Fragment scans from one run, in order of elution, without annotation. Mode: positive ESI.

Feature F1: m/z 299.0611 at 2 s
{"ions": [[73.047,18],[75.044,5],[83.889,5],[91.058,22],[220.760,32],[227.040,11],[268.995,40],[283.027,7],[283.053,9],[285.028,100],[299.061,73]]}

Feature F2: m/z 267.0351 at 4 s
{"ions": [[73.047,49],[91.058,100],[227.021,6],[229.001,27],[238.228,6],[247.012,17],[252.983,26],[265.019,11],[267.032,12]]}

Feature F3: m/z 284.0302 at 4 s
{"ions": [[73.047,29],[74.047,9],[83.095,10],[91.058,40],[92.057,13],[93.054,19],[224.916,12],[224.938,21],[267.995,10],[269.976,100],[269.999,67],[274.189,9]]}

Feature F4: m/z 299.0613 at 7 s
{"ions": [[60.905,4],[73.047,14],[75.044,4],[91.058,30],[93.055,6],[135.127,4],[225.042,5],[227.041,6],[268.997,35],[283.025,6],[283.055,7],[284.030,4],[285.028,100],[299.062,68]]}

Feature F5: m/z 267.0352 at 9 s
{"ions": [[60.061,6],[73.047,63],[91.058,100],[118.841,8],[140.876,7],[169.105,6],[204.916,6],[207.897,6],[225.040,9],[227.022,13],[229.002,34],[247.012,10],[252.983,17],[265.021,12]]}

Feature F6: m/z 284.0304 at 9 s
{"ions": [[73.047,31],[73.997,11],[91.058,55],[92.057,27],[93.054,31],[105.025,10],[187.214,11],[218.906,95],[268.998,16],[269.976,97],[269.998,100]]}

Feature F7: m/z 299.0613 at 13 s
{"ions": [[73.047,11],[75.044,4],[91.058,26],[93.054,7],[119.847,4],[225.044,4],[227.041,5],[268.997,34],[283.025,6],[283.055,6],[285.028,100],[299.062,51]]}

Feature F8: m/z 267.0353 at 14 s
{"ions": [[73.047,64],[91.058,100],[112.984,5],[227.021,6],[229.001,26],[247.012,6],[252.984,19],[265.021,9],[267.032,12]]}

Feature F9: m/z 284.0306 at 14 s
{"ions": [[73.047,26],[91.058,47],[92.057,20],[93.055,20],[263.995,10],[267.996,14],[269.977,100],[270.001,54]]}

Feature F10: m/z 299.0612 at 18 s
{"ions": [[73.047,14],[91.058,25],[93.054,6],[180.785,4],[227.041,8],[268.997,33],[281.052,5],[283.052,10],[285.028,100],[299.061,71]]}

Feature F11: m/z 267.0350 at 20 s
{"ions": [[73.047,50],[90.929,5],[91.058,100],[113.910,4],[164.973,5],[211.026,5],[226.106,5],[227.022,8],[229.002,29],[247.011,9],[252.983,26],[265.020,15],[267.032,13]]}

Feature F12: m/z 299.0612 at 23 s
{"ions": [[54.949,4],[56.942,3],[73.047,11],[75.045,3],[91.058,24],[93.055,7],[215.240,4],[227.040,10],[268.997,39],[270.902,3],[272.049,3],[283.052,8],[285.028,100],[299.061,62]]}

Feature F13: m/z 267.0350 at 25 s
{"ions": [[73.047,50],[75.026,5],[91.058,100],[129.041,5],[208.773,5],[211.028,6],[227.022,11],[229.002,29],[247.012,9],[252.984,18],[265.020,11],[267.033,9]]}

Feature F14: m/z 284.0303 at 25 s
{"ions": [[61.956,9],[71.918,9],[73.047,31],[91.058,46],[92.057,15],[93.055,25],[165.007,9],[267.996,11],[268.023,10],[269.001,10],[269.977,100],[269.999,81]]}

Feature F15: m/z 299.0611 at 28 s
{"ions": [[73.047,16],[75.044,4],[91.058,28],[93.054,6],[227.040,14],[267.019,5],[268.996,35],[283.026,7],[283.054,6],[285.027,100],[299.061,70]]}

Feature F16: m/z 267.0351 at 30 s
{"ions": [[73.047,51],[91.058,100],[190.983,5],[227.022,9],[229.002,27],[247.011,9],[252.982,17],[265.022,10],[267.033,11]]}

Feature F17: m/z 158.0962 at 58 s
{"ions": [[53.039,3],[55.935,6],[72.081,4],[78.998,8],[95.049,7],[97.008,35],[106.992,21],[113.060,5],[125.003,100],[128.951,3],[146.961,4],[158.096,93]]}

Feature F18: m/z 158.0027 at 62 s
{"ions": [[53.039,3],[72.081,5],[78.997,8],[95.049,7],[97.008,34],[106.992,22],[113.060,5],[125.003,100],[148.019,3]]}

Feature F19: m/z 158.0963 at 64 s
{"ions": [[53.039,4],[55.935,7],[72.081,5],[78.997,7],[95.049,9],[97.008,37],[106.992,22],[112.076,3],[113.060,5],[125.003,100],[128.951,3],[141.000,4],[146.961,5],[158.096,92]]}

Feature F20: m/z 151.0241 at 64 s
{"ions": [[67.055,63],[79.054,30],[81.070,83],[89.060,57],[93.070,52],[95.050,27],[95.086,83],[105.003,27],[105.070,79],[107.086,100],[109.065,82],[109.101,49],[118.035,41],[123.044,30],[123.080,86],[123.117,41],[123.965,31],[128.019,81],[133.101,40],[146.029,44],[146.180,27],[151.024,75]]}

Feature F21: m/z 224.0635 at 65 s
{"ions": [[102.948,17],[114.949,22],[116.966,26],[123.114,16],[139.982,16],[155.974,67],[156.984,17],[156.997,100],[177.956,48],[197.028,18],[199.044,28],[200.972,32],[224.063,44]]}

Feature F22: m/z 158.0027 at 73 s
{"ions": [[53.039,3],[72.081,4],[78.997,8],[95.049,8],[97.008,35],[106.992,22],[113.060,4],[125.003,100],[141.000,4]]}

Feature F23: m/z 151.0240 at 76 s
{"ions": [[81.070,50],[89.060,43],[93.070,62],[95.086,100],[105.070,62],[106.900,30],[107.085,65],[109.065,92],[109.101,81],[123.044,47],[123.081,38],[123.117,40],[128.019,68],[133.101,30],[146.029,44],[151.024,60]]}

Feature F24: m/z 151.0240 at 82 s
{"ions": [[53.054,30],[67.055,49],[81.070,84],[91.055,45],[93.070,46],[95.086,86],[100.024,48],[103.963,31],[105.070,83],[107.086,100],[109.065,93],[109.101,77],[117.966,45],[118.035,37],[123.080,60],[123.117,40],[128.019,83],[151.024,61]]}

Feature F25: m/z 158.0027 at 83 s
{"ions": [[53.039,3],[72.081,5],[78.997,9],[95.049,7],[97.008,33],[106.992,22],[113.060,4],[125.003,100],[141.000,4],[148.018,4]]}

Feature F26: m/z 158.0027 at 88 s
{"ions": [[72.081,4],[78.998,8],[95.049,8],[97.008,34],[106.992,19],[113.060,4],[125.003,100]]}

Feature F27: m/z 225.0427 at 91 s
{"ions": [[53.802,3],[57.138,2],[60.954,3],[87.597,3],[225.042,100]]}

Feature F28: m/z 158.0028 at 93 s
{"ions": [[53.039,3],[72.082,4],[78.998,8],[95.050,7],[97.008,34],[106.992,21],[113.060,3],[125.003,100],[148.018,4]]}

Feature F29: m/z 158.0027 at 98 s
{"ions": [[72.081,3],[78.997,8],[95.049,7],[97.008,33],[106.992,20],[113.060,4],[125.003,100],[141.001,3],[148.019,3]]}

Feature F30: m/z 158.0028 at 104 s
{"ions": [[72.081,4],[78.998,9],[95.050,6],[97.008,33],[106.992,20],[113.060,3],[125.003,100]]}

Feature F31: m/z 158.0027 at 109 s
{"ions": [[53.039,3],[72.081,3],[78.997,8],[95.049,7],[97.008,34],[106.992,20],[113.060,3],[125.003,100]]}

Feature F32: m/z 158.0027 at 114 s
{"ions": [[72.081,4],[78.997,9],[95.049,5],[97.008,35],[106.992,23],[113.060,4],[125.003,100]]}

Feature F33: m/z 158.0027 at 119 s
{"ions": [[78.997,9],[95.050,5],[97.008,34],[106.992,21],[125.003,100],[148.018,4]]}

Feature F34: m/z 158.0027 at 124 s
{"ions": [[72.081,3],[78.997,8],[95.049,4],[97.008,35],[106.992,22],[113.060,3],[125.003,100],[148.019,4]]}

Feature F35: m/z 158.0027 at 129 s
{"ions": [[72.081,3],[78.997,8],[95.049,5],[97.008,37],[106.992,21],[113.060,3],[125.003,100],[148.019,4]]}

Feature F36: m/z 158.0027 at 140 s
{"ions": [[78.998,9],[95.050,5],[97.008,37],[106.992,20],[113.060,3],[125.003,100]]}

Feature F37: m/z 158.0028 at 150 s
{"ions": [[78.997,9],[95.049,4],[97.008,36],[106.992,22],[113.060,4],[125.003,100],[148.018,4]]}

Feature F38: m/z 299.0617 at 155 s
{"ions": [[91.058,7],[127.922,5],[141.904,5],[176.055,6],[195.062,11],[213.073,24],[223.007,20],[254.858,7],[263.871,7],[283.030,25],[285.027,22],[299.061,100]]}

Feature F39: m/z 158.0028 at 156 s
{"ions": [[78.997,8],[95.049,4],[97.008,37],[106.992,22],[125.003,100]]}

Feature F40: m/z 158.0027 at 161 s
{"ions": [[72.081,3],[78.997,8],[95.050,5],[97.008,34],[106.992,19],[125.003,100],[148.018,3]]}

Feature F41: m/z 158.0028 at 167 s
{"ions": [[72.081,3],[78.998,9],[95.049,4],[97.008,37],[106.992,22],[125.003,100],[148.018,4]]}

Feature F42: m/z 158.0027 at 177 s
{"ions": [[78.997,8],[95.050,4],[97.008,35],[106.992,22],[113.060,3],[125.003,100],[148.018,4]]}

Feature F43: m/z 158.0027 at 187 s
{"ions": [[78.998,8],[95.049,4],[97.008,35],[106.992,22],[113.060,3],[125.003,100],[148.019,4]]}

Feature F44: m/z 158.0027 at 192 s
{"ions": [[78.998,8],[95.050,4],[97.008,36],[106.992,21],[113.060,3],[125.003,100],[148.018,3]]}

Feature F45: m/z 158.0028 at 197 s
{"ions": [[72.081,3],[78.998,9],[95.049,4],[97.008,35],[106.992,22],[113.060,3],[125.003,100],[148.018,4]]}

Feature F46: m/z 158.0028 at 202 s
{"ions": [[72.081,3],[78.997,9],[95.050,4],[97.008,33],[106.992,22],[113.060,3],[125.003,100],[148.018,4]]}

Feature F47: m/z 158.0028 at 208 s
{"ions": [[72.081,3],[78.998,9],[95.049,4],[97.008,37],[106.992,22],[113.060,4],[125.003,100],[148.018,4]]}

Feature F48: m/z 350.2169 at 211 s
{"ions": [[57.071,10],[61.700,5],[66.872,6],[74.097,100],[77.362,6],[224.754,15],[229.416,6],[261.436,6]]}

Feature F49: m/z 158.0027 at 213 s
{"ions": [[72.081,3],[78.998,8],[95.049,4],[97.008,35],[106.992,21],[113.060,3],[125.003,100],[148.018,4]]}

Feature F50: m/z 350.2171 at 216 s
{"ions": [[57.071,9],[74.097,100],[219.082,25],[219.109,27]]}

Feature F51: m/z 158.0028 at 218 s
{"ions": [[72.081,3],[78.998,9],[95.050,5],[97.008,35],[106.992,23],[125.003,100],[148.018,3]]}

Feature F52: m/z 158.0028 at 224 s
{"ions": [[72.081,3],[78.998,9],[95.049,4],[97.008,37],[106.992,22],[113.060,4],[125.003,100],[148.018,4]]}

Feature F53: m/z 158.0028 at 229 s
{"ions": [[72.081,4],[78.998,8],[95.049,4],[97.008,34],[106.992,21],[125.003,100],[148.018,4]]}

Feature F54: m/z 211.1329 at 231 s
{"ions": [[69.070,10],[70.066,9],[71.050,16],[72.071,4],[81.070,7],[86.097,14],[95.086,10],[107.086,6],[111.044,15],[123.081,100],[125.096,22],[138.891,4],[141.092,5],[151.112,16],[153.091,81],[165.127,12],[169.122,7],[193.123,12],[193.158,7],[211.131,79]]}

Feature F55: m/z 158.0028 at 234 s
{"ions": [[72.081,3],[78.998,8],[95.050,4],[97.008,35],[106.992,22],[113.060,3],[125.003,100],[148.018,4]]}

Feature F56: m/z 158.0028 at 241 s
{"ions": [[72.081,4],[78.998,9],[95.050,4],[97.008,36],[106.992,21],[113.060,3],[125.003,100],[148.018,4]]}

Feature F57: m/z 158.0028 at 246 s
{"ions": [[72.081,4],[78.997,8],[95.049,4],[97.008,38],[106.992,22],[113.060,4],[125.003,100],[148.018,5]]}

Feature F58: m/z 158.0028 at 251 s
{"ions": [[72.081,4],[78.998,8],[95.050,3],[97.008,36],[106.992,22],[113.060,4],[125.003,100],[148.019,5]]}

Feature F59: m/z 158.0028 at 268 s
{"ions": [[72.081,4],[78.997,9],[95.050,4],[97.008,36],[102.092,6],[106.992,21],[113.060,4],[125.003,100],[148.019,4]]}

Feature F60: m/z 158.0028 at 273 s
{"ions": [[72.081,5],[78.998,8],[95.050,4],[97.008,37],[102.092,5],[106.992,21],[113.060,4],[125.003,100],[148.018,5]]}

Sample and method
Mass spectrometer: Q Exactive HF
Run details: method: Q Exactive HF; run type: blank
Data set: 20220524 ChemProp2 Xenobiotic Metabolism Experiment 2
